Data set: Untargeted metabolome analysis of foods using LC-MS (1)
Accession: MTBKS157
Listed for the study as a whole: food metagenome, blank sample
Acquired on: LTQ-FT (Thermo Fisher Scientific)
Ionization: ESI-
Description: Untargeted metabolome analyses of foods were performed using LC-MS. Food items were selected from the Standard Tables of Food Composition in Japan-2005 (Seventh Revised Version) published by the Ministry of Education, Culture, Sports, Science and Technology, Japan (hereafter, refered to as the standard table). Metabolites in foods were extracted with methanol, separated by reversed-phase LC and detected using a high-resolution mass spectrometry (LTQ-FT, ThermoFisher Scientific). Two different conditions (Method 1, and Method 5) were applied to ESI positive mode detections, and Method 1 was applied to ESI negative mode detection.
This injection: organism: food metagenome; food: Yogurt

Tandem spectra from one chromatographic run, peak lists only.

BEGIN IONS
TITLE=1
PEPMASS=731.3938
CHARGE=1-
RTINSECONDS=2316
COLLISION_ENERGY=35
713.4619 243
701.4539 999
683.4722 143
671.5118 80
653.4421 64
555.3848 54
525.2877 36
495.4440 32
END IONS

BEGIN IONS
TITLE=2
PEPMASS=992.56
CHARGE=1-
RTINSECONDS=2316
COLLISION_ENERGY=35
975.4474 65
974.5210 573
973.5194 999
956.5261 46
955.4846 34
948.4534 71
947.4492 321
930.4869 92
929.5452 88
877.6089 277
876.6030 606
859.5640 52
752.6215 52
651.6151 106
650.4606 236
637.5999 43
625.6075 57
624.4592 176
606.2972 33
510.4579 44
509.4512 192
END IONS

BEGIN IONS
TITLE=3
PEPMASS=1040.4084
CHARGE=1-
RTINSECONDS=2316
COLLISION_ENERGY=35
1022.4452 91
942.4666 999
924.4738 401
912.5394 186
894.5625 56
824.3591 47
744.4327 43
726.4294 35
END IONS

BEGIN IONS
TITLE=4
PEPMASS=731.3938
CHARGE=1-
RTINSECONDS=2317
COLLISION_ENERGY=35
714.4489 84
713.4326 253
702.5015 357
701.5032 999
684.4407 51
683.4443 145
671.4940 81
653.4269 77
555.3926 71
525.3662 35
495.3328 35
END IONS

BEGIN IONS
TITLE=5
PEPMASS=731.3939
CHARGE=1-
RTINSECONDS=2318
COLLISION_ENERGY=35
713.5056 261
701.4363 999
683.4568 166
671.4669 90
653.4384 79
555.4866 43
525.4899 31
495.4941 41
END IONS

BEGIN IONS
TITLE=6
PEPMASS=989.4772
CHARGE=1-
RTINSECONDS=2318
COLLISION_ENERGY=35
973.4795 225
972.4717 890
971.4614 883
955.5200 60
954.4862 134
953.4674 55
946.5748 415
945.5427 999
929.4783 106
928.4690 373
927.4753 320
910.5269 64
909.5848 38
902.4899 38
901.5066 66
884.5175 47
883.4803 32
857.5024 72
813.4075 35
729.4297 53
728.4836 144
684.4474 66
END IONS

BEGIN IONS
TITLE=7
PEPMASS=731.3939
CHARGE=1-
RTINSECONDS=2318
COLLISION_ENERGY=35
714.5417 92
713.4510 282
702.4515 343
701.4930 999
684.4337 51
683.4337 146
671.4688 78
653.3682 67
555.3248 59
525.3151 38
495.3989 39
END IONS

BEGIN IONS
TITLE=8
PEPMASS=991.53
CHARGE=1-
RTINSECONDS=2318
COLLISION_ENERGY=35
974.4473 162
973.4991 999
972.5054 821
956.5063 37
955.4465 124
954.4065 89
947.5508 259
946.5527 782
945.8854 109
930.5039 80
929.5112 267
928.5557 249
927.9510 45
911.4763 61
910.4429 51
902.5370 56
885.5826 35
884.5148 32
876.6145 271
858.5747 79
840.3929 32
730.5660 31
729.4537 124
728.4056 39
685.5165 36
650.5013 80
624.5155 58
509.5597 66
END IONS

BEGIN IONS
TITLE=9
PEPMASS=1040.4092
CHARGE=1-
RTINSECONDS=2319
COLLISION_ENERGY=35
1022.4559 62
942.4442 999
924.4546 380
912.3956 193
894.3683 50
824.4556 43
744.4248 49
726.4784 35
END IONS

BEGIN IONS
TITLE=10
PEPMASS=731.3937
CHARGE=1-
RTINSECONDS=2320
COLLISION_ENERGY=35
714.5255 86
713.4498 271
702.5268 326
701.4787 999
684.4147 62
683.4208 140
671.5242 76
653.4022 65
555.3293 47
525.4863 33
495.3732 35
END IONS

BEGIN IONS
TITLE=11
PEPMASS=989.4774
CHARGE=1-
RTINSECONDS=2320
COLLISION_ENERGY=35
974.5188 151
973.5032 999
972.4806 910
956.5437 31
955.4889 135
954.4619 82
947.4952 279
946.5381 868
945.9062 164
930.6063 60
929.5167 321
928.4948 310
911.4912 50
910.6843 43
902.5331 64
885.5012 38
884.5475 53
876.6086 167
858.4637 73
840.4392 32
729.4694 114
728.3735 37
685.4500 54
650.4695 58
624.5448 32
509.5341 38
END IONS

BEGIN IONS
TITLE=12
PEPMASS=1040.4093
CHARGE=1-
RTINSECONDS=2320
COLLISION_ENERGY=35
1022.5667 66
942.4233 999
924.4500 410
912.3317 183
894.6117 35
824.3848 37
744.4341 42
END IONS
